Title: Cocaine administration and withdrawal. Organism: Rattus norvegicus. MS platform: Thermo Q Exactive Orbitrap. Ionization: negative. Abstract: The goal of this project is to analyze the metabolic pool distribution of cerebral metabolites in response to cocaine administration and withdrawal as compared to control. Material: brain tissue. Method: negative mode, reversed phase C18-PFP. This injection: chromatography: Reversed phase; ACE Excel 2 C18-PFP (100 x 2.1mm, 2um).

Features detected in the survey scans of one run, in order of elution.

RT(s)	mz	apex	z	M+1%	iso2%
314	687.6	2.0e4	-	-	-
314	325.8	1.8e4	-	-	-
314	605.6	1.8e4	-	-	-
314	367.2	1.6e4	-	-	-
314	917.6	1.6e4	-	-	-
314	442.4	1.6e4	-	-	-
314	981.8	1.5e4	1	41	-
314	457.3	1.4e4	-	-	-
314	792.3	1.4e4	1	62	-
314	657.4	1.4e4	-	-	-
314	828.1	1.4e4	-	-	-
314	416.3	1.4e4	-	-	-
314	392.4	1.4e4	-	-	-
314	987.0	1.2e4	-	-	-
314	879.4	1.1e4	-	-	-
314	778.5	1.1e4	-	-	-
314	95.0	1.0e4	-	-	-
314	477.1	1.0e4	-	-	-
314	115.0	1.0e4	-	-	-
314	679.2	1.0e4	-	-	-
314	183.1	9.4e3	-	-	-
314	646.9	9.4e3	-	-	-
314	322.3	9.3e3	-	-	-
314	522.1	9.3e3	-	-	-
314	972.2	8.7e3	-	-	-
314	547.1	8.4e3	-	-	-
314	808.6	8.3e3	-	-	-
314	549.5	8.2e3	-	-	-
314	516.3	8.0e3	-	-	-
314	145.1	7.8e3	-	-	-
314	871.8	7.0e3	-	-	-
314	649.2	6.9e3	-	-	-
314	533.3	6.6e3	-	-	-
314	608.3	5.6e3	-	-	-
314	862.2	5.5e3	-	-	-
315	361.2	2.5e4	-	-	-
315	806.1	2.0e4	-	-	-
315	890.2	1.9e4	-	-	-
315	321.2	1.8e4	-	-	-
315	867.9	1.7e4	-	-	-
315	429.4	1.5e4	-	-	-
315	863.2	1.3e4	-	-	-
315	703.9	1.3e4	-	-	-
315	318.3	1.2e4	-	-	-
315	315.3	1.2e4	-	-	-
315	606.5	1.1e4	-	-	-
315	655.1	1.1e4	-	-	-
315	701.2	1.1e4	-	-	-
315	902.7	1.1e4	-	-	-
315	758.6	1.0e4	-	-	-
315	929.2	1.0e4	-	-	-
315	838.0	1.0e4	-	-	-
315	411.3	9.9e3	-	-	-
315	633.2	9.8e3	-	-	-
315	598.6	9.7e3	-	-	-
315	521.3	9.7e3	-	-	-
315	684.8	8.6e3	-	-	-
315	582.3	8.1e3	-	-	-
315	936.3	7.4e3	-	-	-
315	693.5	7.0e3	-	-	-
315	525.4	5.7e3	-	-	-
315	138.1	5.6e3	-	-	-
315	720.6	5.6e3	-	-	-
315	910.1	2.1e4	-	-	-
315	798.0	1.9e4	-	-	-
315	915.4	1.7e4	-	-	-
315	830.2	1.7e4	-	-	-
315	831.5	1.6e4	1	81	-
315	426.4	1.5e4	-	-	-
315	341.2	1.5e4	-	-	-
315	903.3	1.4e4	-	-	-
315	656.2	1.3e4	-	-	-
315	555.0	1.3e4	-	-	-
315	901.3	1.2e4	1	82	-
315	565.1	1.2e4	-	-	-
315	425.4	1.2e4	-	-	-
315	472.5	1.1e4	-	-	-
315	369.3	1.1e4	-	-	-
315	696.8	1.1e4	-	-	-
315	804.5	1.1e4	-	-	-
315	853.2	1.0e4	-	-	-
315	619.9	1.0e4	-	-	-
315	443.3	1.0e4	-	-	-
315	812.7	8.8e3	-	-	-
315	965.4	8.6e3	1	72	-
315	941.3	7.3e3	-	-	-
316	567.3	2.2e4	-	-	-
316	809.9	1.8e4	-	-	-
316	992.7	1.6e4	-	-	-
316	386.1	1.5e4	-	-	-
316	827.1	9.9e3	-	-	-
316	884.9	8.7e3	-	-	-
316	423.4	8.2e3	-	-	-
316	743.1	7.9e3	-	-	-
316	419.4	7.8e3	-	-	-
316	452.4	6.2e3	-	-	-
316	887.1	5.7e3	-	-	-
316	359.2	3.5e4	-	-	-
316	415.0	2.9e4	-	-	-
316	221.3	1.8e4	-	-	-
316	997.4	1.2e4	-	-	-
316	674.6	1.1e4	-	-	-
316	485.5	8.7e3	-	-	-
316	409.0	8.5e3	-	-	-
316	377.3	7.9e3	-	-	-
316	231.2	7.8e3	-	-	-
316	898.3	7.5e3	-	-	-
316	460.3	6.2e3	-	-	-
316	744.6	5.7e3	-	-	-
316	833.5	3.4e4	-	-	-
316	309.2	2.0e4	-	-	-
316	431.2	8.9e3	-	-	-
316	817.4	8.8e3	-	-	-
316	891.5	8.8e3	-	-	-
316	948.1	7.0e3	-	-	-
316	968.5	6.1e3	-	-	-
316	527.5	6.0e3	-	-	-
317	383.1	2.5e4	-	-	-
317	928.9	1.9e4	-	-	-
317	372.6	1.9e4	-	-	-
317	819.5	1.6e4	-	-	-
317	171.1	1.3e4	-	-	-
317	980.0	1.3e4	-	-	-
317	517.5	1.1e4	-	-	-
317	714.4	1.1e4	-	-	-
317	467.4	8.5e3	-	-	-
317	687.0	8.5e3	-	-	-
317	584.1	8.3e3	-	-	-
317	512.4	7.0e3	-	-	-
317	489.1	6.9e3	-	-	-
317	723.2	6.3e3	-	-	-
317	468.3	5.7e3	-	-	-
317	638.2	5.5e3	-	-	-
317	542.3	3.9e4	1	40	-
317	939.2	3.6e4	-	-	-
317	929.7	2.6e4	1	72	-
317	897.2	1.7e4	-	-	-
317	503.2	1.5e4	-	-	-
317	284.4	1.4e4	-	-	-
317	698.9	1.3e4	-	-	-
317	242.3	1.2e4	-	-	-
317	427.4	1.2e4	-	-	-
317	973.3	1.2e4	-	-	-
317	640.4	1.1e4	-	-	-
317	673.5	1.1e4	-	-	-
317	487.4	6.6e3	-	-	-
317	324.3	6.2e3	-	-	-
317	837.2	6.0e3	-	-	-
317	881.5	6.0e3	-	-	-
317	951.1	3.4e4	-	-	-
317	421.3	3.1e4	-	-	-
317	928.4	2.6e4	-	-	-
317	845.6	2.4e4	-	-	-
317	904.9	2.0e4	1	67	-
317	353.0	2.0e4	-	-	-
317	375.2	1.4e4	-	-	-
317	965.8	1.0e4	-	-	-
317	808.0	7.5e3	-	-	-
317	564.3	7.2e3	-	-	-
318	658.4	3.8e4	1	50	-
318	615.2	3.7e4	-	-	-
318	450.1	2.6e4	-	-	-
318	637.2	2.0e4	-	-	-
318	540.2	1.5e4	-	-	-
318	471.4	1.4e4	-	-	-
318	409.4	1.1e4	-	-	-
318	810.3	3.6e4	-	-	-
318	864.3	3.4e4	-	-	-
318	822.4	3.0e4	-	-	-
318	319.3	2.6e4	-	-	-
318	846.7	2.5e4	-	-	-
318	648.7	2.0e4	-	-	-
318	675.5	1.3e4	-	-	-
318	351.3	1.3e4	-	-	-
318	944.2	1.2e4	-	-	-
318	921.2	8.9e3	-	-	-
318	440.4	8.3e3	-	-	-
318	813.8	7.0e3	-	-	-
318	273.1	3.5e4	-	-	-
318	516.5	3.4e4	-	-	-
318	748.2	2.6e4	-	-	-
318	321.4	2.4e4	-	-	-
318	482.9	2.4e4	-	-	-
318	634.8	2.0e4	-	-	-
318	469.4	2.0e4	-	-	-
318	559.5	2.0e4	-	-	-
318	185.1	1.8e4	-	-	-
318	914.7	1.6e4	-	-	-
318	970.0	1.5e4	-	-	-
318	314.3	1.3e4	-	-	-
318	334.3	1.2e4	-	-	-
318	322.6	1.2e4	-	-	-
318	318.7	1.0e4	-	-	-
318	729.0	9.5e3	-	-	-
318	712.8	9.5e3	-	-	-
319	360.4	3.3e4	-	-	-
319	915.9	3.2e4	-	-	-
319	918.8	3.0e4	-	-	-
319	917.3	2.9e4	-	-	-
319	501.4	2.8e4	-	-	-
319	481.3	2.7e4	-	-	-
319	538.5	2.4e4	-	-	-
319	800.5	2.3e4	-	-	-
319	868.2	2.2e4	-	-	-
319	497.5	2.0e4	-	-	-
319	926.6	2.0e4	-	-	-
319	257.2	1.7e4	-	-	-
319	540.7	1.6e4	-	-	-
319	669.0	1.2e4	-	-	-
319	689.8	1.1e4	-	-	-
319	870.2	3.3e4	-	-	-
319	746.6	3.0e4	-	-	-
319	723.6	2.6e4	-	-	-
319	390.1	1.8e4	-	-	-
319	503.0	1.1e4	-	-	-
319	533.6	9.6e3	-	-	-
319	740.7	8.0e3	-	-	-
319	152.1	6.5e3	-	-	-
320	879.2	3.8e4	-	-	-
320	871.5	3.3e4	-	-	-
320	870.9	2.8e4	-	-	-
320	952.8	2.7e4	-	-	-
320	951.8	2.6e4	-	-	-
320	383.2	2.3e4	-	-	-
320	920.8	1.9e4	-	-	-
320	127.1	1.7e4	-	-	-
320	560.5	1.4e4	-	-	-
320	173.1	1.3e4	-	-	-
320	642.4	3.6e4	-	-	-
320	519.2	3.4e4	-	-	-
320	293.4	3.3e4	1	31	-
320	356.5	3.1e4	-	-	-
320	901.5	2.9e4	1	80	-
320	453.2	2.9e4	-	-	-
320	679.3	2.3e4	-	-	-
320	862.4	2.3e4	-	-	-
320	730.5	2.3e4	1	75	-
320	157.2	2.2e4	-	-	-
321	351.0	3.9e4	-	-	-
321	599.2	3.2e4	-	-	-
321	815.5	2.3e4	-	-	-
321	724.9	2.3e4	-	-	-
321	994.1	2.2e4	-	-	-
321	573.2	2.1e4	-	-	-
321	101.1	2.1e4	-	-	-
321	944.8	1.9e4	-	-	-
321	742.5	1.7e4	-	-	-
321	405.3	1.5e4	-	-	-
321	93.1	1.2e4	-	-	-
321	115.1	1.0e4	-	-	-
321	684.4	3.7e4	-	-	-
321	906.9	2.9e4	-	-	-
321	835.4	1.9e4	-	-	-
321	977.1	1.7e4	-	-	-
321	129.1	1.4e4	-	-	-
321	897.3	3.6e4	-	-	-
321	365.4	3.2e4	-	-	-
321	891.4	1.3e4	-	-	-
322	860.7	2.2e4	-	-	-
322	945.5	2.0e4	-	-	-
322	647.4	2.0e4	-	-	-
322	633.4	1.4e4	-	-	-
322	387.0	2.8e4	-	-	-
322	869.3	2.4e4	-	-	-
322	653.5	2.0e4	-	-	-
322	439.3	1.9e4	-	-	-
322	748.8	3.1e4	-	-	-
322	343.5	3.0e4	-	-	-
322	312.3	3.0e4	-	-	-
322	811.8	2.4e4	-	-	-
322	350.2	2.3e4	-	-	-
322	672.2	2.2e4	-	-	-
322	733.6	2.0e4	-	-	-
322	920.3	1.8e4	-	-	-
322	159.1	1.8e4	-	-	-
322	889.2	1.7e4	-	-	-
323	347.2	3.8e4	-	-	-
323	800.3	3.2e4	-	-	-
323	213.2	2.9e4	-	-	-
323	401.1	2.8e4	-	-	-
323	892.0	2.7e4	-	-	-
323	760.8	2.6e4	-	-	-
323	334.3	2.3e4	-	-	-
323	676.7	2.1e4	-	-	-
323	914.7	1.9e4	-	-	-
323	440.3	1.8e4	-	-	-
323	689.1	1.7e4	-	-	-
323	249.1	1.3e4	-	-	-
323	137.2	9.2e3	-	-	-
323	499.7	8.2e3	-	-	-
323	978.2	3.4e4	-	-	-
323	904.2	3.2e4	-	-	-
323	816.4	2.5e4	-	-	-
323	569.4	2.3e4	-	-	-
323	687.3	2.2e4	-	-	-
323	669.6	2.1e4	-	-	-
323	972.2	1.7e4	-	-	-
323	361.4	1.6e4	-	-	-
323	719.5	1.5e4	-	-	-
323	471.4	1.3e4	-	-	-
323	169.2	9.7e3	-	-	-
324	916.5	3.8e4	-	-	-
324	776.6	2.4e4	-	-	-
324	757.3	1.9e4	-	-	-
324	183.1	1.5e4	-	-	-
324	871.9	1.5e4	-	-	-
324	880.3	7.0e3	-	-	-
324	447.4	3.6e4	1	34	-
324	939.0	3.5e4	-	-	-
324	657.3	3.4e4	-	-	-
324	759.6	3.4e4	-	-	-
324	674.3	2.9e4	-	-	-
324	843.6	2.0e4	-	-	-
324	823.0	1.8e4	-	-	-
324	917.9	1.6e4	-	-	-
324	375.0	3.8e4	-	-	-
324	284.4	2.9e4	-	-	-
324	459.3	2.8e4	-	-	-
324	656.7	2.2e4	-	-	-
324	529.0	2.0e4	-	-	-
324	91.1	1.8e4	-	-	-
324	355.1	1.6e4	-	-	-
324	299.4	1.3e4	-	-	-
325	636.3	3.0e4	-	-	-
325	288.6	2.1e4	-	-	-
325	580.2	3.3e4	-	-	-
325	790.6	2.9e4	-	-	-
325	774.6	2.4e4	-	-	-
325	609.2	2.3e4	-	-	-
325	399.0	8.0e3	-	-	-
326	651.4	3.8e4	-	-	-
326	838.2	3.6e4	-	-	-
326	389.4	3.5e4	-	-	-
326	906.3	2.2e4	-	-	-
326	696.4	3.2e4	-	-	-
326	628.1	2.1e4	-	-	-
326	517.5	2.0e4	-	-	-
326	89.0	1.9e4	-	-	-
327	403.4	3.5e4	-	-	-
327	595.4	2.7e4	-	-	-
327	313.4	2.5e4	-	-	-
328	416.1	3.9e4	-	-	-
328	809.5	3.7e4	-	-	-
328	853.3	3.2e4	-	-	-
328	753.6	2.4e4	-	-	-
328	808.5	2.3e4	-	-	-
328	355.6	2.2e4	-	-	-
328	143.0	1.8e4	-	-	-
328	353.5	1.6e4	-	-	-
328	433.3	3.9e4	-	-	-
328	404.7	3.8e4	-	-	-
328	91.0	3.2e4	-	-	-
328	814.8	3.1e4	-	-	-
328	360.3	2.8e4	-	-	-
328	481.3	2.1e4	-	-	-
328	372.3	2.1e4	-	-	-
328	385.3	2.0e4	-	-	-
328	145.0	1.7e4	-	-	-
328	695.0	3.5e4	-	-	-
328	311.3	3.1e4	-	-	-
328	761.6	3.0e4	-	-	-
328	818.3	2.6e4	-	-	-
328	704.6	1.4e4	-	-	-
329	363.0	2.3e4	-	-	-
329	348.4	1.9e4	-	-	-
329	600.6	3.3e4	-	-	-
329	343.2	1.7e4	-	-	-
329	945.3	1.7e4	-	-	-
329	213.1	1.5e4	-	-	-
329	257.4	1.2e4	-	-	-
329	361.3	1.2e4	-	-	-
329	341.5	9.6e3	-	-	-
329	622.5	8.0e3	-	-	-
330	301.3	3.5e4	-	-	-
330	299.4	2.5e4	-	-	-
330	391.2	1.6e4	-	-	-
330	815.1	1.1e4	-	-	-
330	101.0	9.6e3	-	-	-
330	291.2	8.2e3	-	-	-
330	708.3	8.1e3	-	-	-
330	570.4	7.0e3	-	-	-
330	743.3	6.9e3	-	-	-
330	735.5	6.0e3	-	-	-
330	913.1	1.5e4	-	-	-
330	972.2	1.4e4	-	-	-
330	383.4	1.2e4	-	-	-
330	801.4	1.1e4	-	-	-
330	659.1	9.8e3	-	-	-
330	590.1	8.8e3	-	-	-
330	265.1	7.9e3	-	-	-
330	380.7	7.4e3	-	-	-
330	588.8	5.8e3	-	-	-
330	876.9	3.3e4	-	-	-
330	339.3	3.2e4	-	-	-
330	849.7	3.0e4	-	-	-
330	533.8	2.8e4	1	46	-
330	905.0	2.6e4	-	-	-
330	854.6	2.0e4	-	-	-
330	351.4	1.9e4	-	-	-
330	774.8	1.8e4	-	-	-
